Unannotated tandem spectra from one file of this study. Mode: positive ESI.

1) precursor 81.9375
50.988 : 100, 51.020 : 4, 55.054 : 36, 67.042 : 23, 81.939 : 36

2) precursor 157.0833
56.943 : 25, 65.038 : 28, 72.937 : 38, 72.985 : 62, 83.929 : 70,
96.937 : 100, 96.969 : 4, 120.949 : 23, 138.950 : 16

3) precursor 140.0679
54.948 : 100, 55.932 : 14, 63.955 : 7, 67.935 : 15, 81.053 : 29,
83.930 : 78, 95.971 : 14, 96.078 : 65, 98.932 : 18, 98.962 : 12,
121.953 : 18, 140.066 : 6

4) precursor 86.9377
53.938 : 5, 69.934 : 100, 70.942 : 37

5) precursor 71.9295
41.025 : 10, 41.039 : 12, 42.035 : 56, 44.050 : 100, 44.717 : 6,
55.054 : 18, 55.934 : 24, 56.049 : 8, 57.057 : 18, 71.929 : 45

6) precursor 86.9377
42.965 : 15, 44.991 : 39, 56.942 : 11, 69.935 : 100, 70.942 : 8,
71.071 : 16, 72.068 : 26

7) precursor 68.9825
40.574 : 16, 40.987 : 7, 41.039 : 86, 42.034 : 100

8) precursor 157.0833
51.938 : 26, 52.949 : 76, 67.936 : 66, 71.926 : 36, 72.936 : 57,
72.984 : 78, 73.010 : 3, 82.941 : 50, 83.929 : 73, 84.937 : 25,
92.968 : 73, 93.004 : 4, 94.062 : 9, 94.943 : 28, 96.934 : 22,
98.948 : 3, 120.949 : 20, 128.059 : 60, 132.902 : 37, 138.949 : 100,
142.074 : 35

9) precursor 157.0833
45.034 : 30, 51.941 : 31, 52.948 : 100, 52.975 : 4, 53.937 : 14,
69.933 : 10, 72.984 : 5, 74.932 : 10, 80.944 : 27, 83.929 : 81,
92.965 : 27, 96.938 : 60, 112.898 : 39, 120.949 : 19, 127.071 : 47,
138.961 : 46, 141.876 : 5

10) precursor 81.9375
54.035 : 52, 54.946 : 49, 62.962 : 100, 62.991 : 6

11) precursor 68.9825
40.494 : 50, 41.040 : 100, 42.033 : 23, 52.940 : 4, 55.933 : 70

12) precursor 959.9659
247.743 : 8, 907.987 : 16, 959.957 : 100

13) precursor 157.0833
51.940 : 26, 52.947 : 14, 56.942 : 54, 66.984 : 34, 67.940 : 4,
69.032 : 20, 70.938 : 9, 72.986 : 13, 78.983 : 50, 82.063 : 19,
83.930 : 89, 96.937 : 32, 111.963 : 4, 116.976 : 25, 120.953 : 57,
138.951 : 100

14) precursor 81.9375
41.026 : 85, 41.051 : 4, 42.034 : 100, 49.988 : 97, 50.018 : 4,
54.948 : 4, 67.040 : 11, 79.942 : 28, 80.057 : 79

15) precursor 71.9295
42.034 : 34, 43.054 : 15, 43.953 : 14, 44.050 : 100, 44.297 : 6,
55.053 : 26, 55.934 : 20, 55.958 : 23, 56.050 : 20, 57.057 : 60,
70.065 : 47, 71.929 : 28

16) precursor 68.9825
40.496 : 74, 40.519 : 6, 42.035 : 100, 42.059 : 3, 52.941 : 7,
55.933 : 13, 65.965 : 14, 68.983 : 7

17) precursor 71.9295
42.035 : 56, 43.953 : 17, 44.014 : 13, 44.050 : 100, 55.056 : 65,
55.935 : 11, 55.957 : 9, 56.049 : 10, 57.058 : 37, 71.929 : 66

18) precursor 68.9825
42.034 : 100, 67.083 : 64

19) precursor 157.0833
51.940 : 21, 52.941 : 29, 56.941 : 35, 56.964 : 7, 67.055 : 29,
69.068 : 40, 72.936 : 13, 74.933 : 100, 74.960 : 8, 80.946 : 47,
83.931 : 46, 92.966 : 40, 94.947 : 45, 96.936 : 91, 96.978 : 5,
97.935 : 33, 100.930 : 24, 116.975 : 15, 120.949 : 7, 129.069 : 20,
138.946 : 25

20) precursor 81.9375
40.988 : 30, 53.939 : 43, 77.942 : 100, 79.054 : 47

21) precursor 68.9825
40.494 : 22, 41.038 : 9, 42.035 : 100, 42.058 : 5, 45.688 : 20,
65.966 : 52

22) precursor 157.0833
49.945 : 4, 53.938 : 21, 56.943 : 23, 67.936 : 39, 70.957 : 14,
79.946 : 26, 83.930 : 100, 87.099 : 35, 96.936 : 32, 113.154 : 3,
120.950 : 30, 122.071 : 13

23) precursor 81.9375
40.987 : 100, 41.015 : 3, 42.035 : 9, 49.988 : 4, 62.960 : 21

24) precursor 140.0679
54.947 : 76, 56.935 : 8, 57.935 : 9, 67.936 : 7, 67.956 : 8,
83.930 : 40, 84.046 : 6, 84.928 : 5, 95.972 : 12, 96.078 : 100,
98.957 : 9, 99.936 : 4, 121.949 : 7, 140.066 : 6

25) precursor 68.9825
41.039 : 75, 56.067 : 8, 65.966 : 100

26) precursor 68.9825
40.795 : 11, 40.987 : 31, 42.035 : 100, 42.060 : 5, 54.034 : 18,
65.967 : 31

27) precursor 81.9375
40.987 : 27, 67.040 : 14, 67.054 : 61, 79.939 : 13, 80.045 : 100,
81.935 : 16

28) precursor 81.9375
54.032 : 76, 55.041 : 100, 55.053 : 76, 56.963 : 33

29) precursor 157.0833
49.945 : 13, 51.940 : 28, 52.949 : 80, 67.934 : 57, 69.069 : 32,
69.933 : 67, 72.987 : 62, 74.933 : 22, 83.932 : 43, 92.966 : 81,
94.961 : 3, 96.936 : 32, 113.017 : 22, 128.064 : 45, 138.950 : 100,
138.997 : 3

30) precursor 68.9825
40.494 : 34, 41.002 : 18, 55.936 : 100, 55.968 : 4, 66.141 : 8

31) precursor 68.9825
40.494 : 100, 40.518 : 4, 42.033 : 68, 49.988 : 44, 50.015 : 4,
68.982 : 6

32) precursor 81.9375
42.035 : 21, 60.925 : 3, 67.040 : 100, 81.939 : 40

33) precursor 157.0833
52.948 : 51, 56.943 : 43, 69.016 : 18, 70.942 : 12, 83.927 : 18,
84.934 : 25, 96.935 : 59, 115.959 : 87, 116.002 : 4, 116.976 : 51,
120.949 : 20, 138.950 : 100, 138.985 : 4

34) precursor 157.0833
52.946 : 100, 56.944 : 5, 68.942 : 27, 70.941 : 65, 72.937 : 49,
72.985 : 92, 79.945 : 19, 83.929 : 89, 87.939 : 83, 92.957 : 17,
96.936 : 91, 116.975 : 77, 124.890 : 23, 138.951 : 88

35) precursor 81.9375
40.988 : 36, 41.039 : 100, 46.483 : 36, 77.037 : 11

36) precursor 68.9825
41.039 : 100, 42.033 : 30, 42.326 : 5, 47.009 : 22

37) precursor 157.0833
51.940 : 70, 52.948 : 100, 53.940 : 81, 53.968 : 3, 67.052 : 19,
72.984 : 37, 74.931 : 61, 83.929 : 58, 84.937 : 35, 96.937 : 96,
100.931 : 69, 138.947 : 6, 139.155 : 5

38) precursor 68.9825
65.966 : 94, 66.217 : 100

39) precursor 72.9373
42.034 : 4, 44.991 : 12, 44.997 : 9, 45.053 : 3, 55.935 : 86,
72.937 : 100

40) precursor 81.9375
41.038 : 100, 49.987 : 33, 53.038 : 65, 55.054 : 81, 65.038 : 45

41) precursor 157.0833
43.054 : 48, 52.948 : 54, 67.934 : 60, 67.974 : 3, 69.933 : 87,
69.961 : 4, 70.939 : 73, 83.930 : 100, 96.935 : 16, 97.941 : 20,
100.952 : 59, 114.999 : 22, 120.954 : 93, 138.960 : 56

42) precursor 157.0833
52.947 : 41, 53.938 : 28, 56.935 : 42, 69.068 : 4, 70.956 : 21,
71.950 : 11, 72.987 : 71, 83.930 : 91, 83.978 : 4, 92.966 : 90,
96.937 : 71, 100.932 : 21, 120.953 : 31, 138.951 : 100

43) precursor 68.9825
41.022 : 100, 41.037 : 20, 65.966 : 56

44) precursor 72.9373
44.992 : 10, 55.935 : 100, 57.058 : 3, 72.937 : 99

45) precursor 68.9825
41.039 : 84, 42.035 : 100, 55.933 : 21, 65.966 : 61

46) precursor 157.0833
40.962 : 26, 51.940 : 43, 52.941 : 28, 56.944 : 53, 56.979 : 4,
70.942 : 8, 72.987 : 15, 83.928 : 9, 87.055 : 5, 96.937 : 100,
100.933 : 10, 111.912 : 24, 115.954 : 14, 120.952 : 41, 124.957 : 25,
127.060 : 17, 138.948 : 19

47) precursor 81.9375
55.935 : 100, 62.962 : 40

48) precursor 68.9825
52.941 : 100

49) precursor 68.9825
40.494 : 64, 42.034 : 100, 42.042 : 67, 42.062 : 5, 55.934 : 54,
65.963 : 23

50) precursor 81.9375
40.987 : 11, 49.987 : 100, 54.945 : 30

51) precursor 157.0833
52.948 : 100, 55.055 : 4, 72.987 : 29, 83.048 : 74, 83.932 : 55,
83.964 : 5, 94.946 : 27, 96.939 : 85, 116.974 : 44, 120.945 : 8,
138.951 : 54

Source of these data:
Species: Homo sapiens
Mass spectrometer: 6545 Q-TOF LC/MS
Dataset: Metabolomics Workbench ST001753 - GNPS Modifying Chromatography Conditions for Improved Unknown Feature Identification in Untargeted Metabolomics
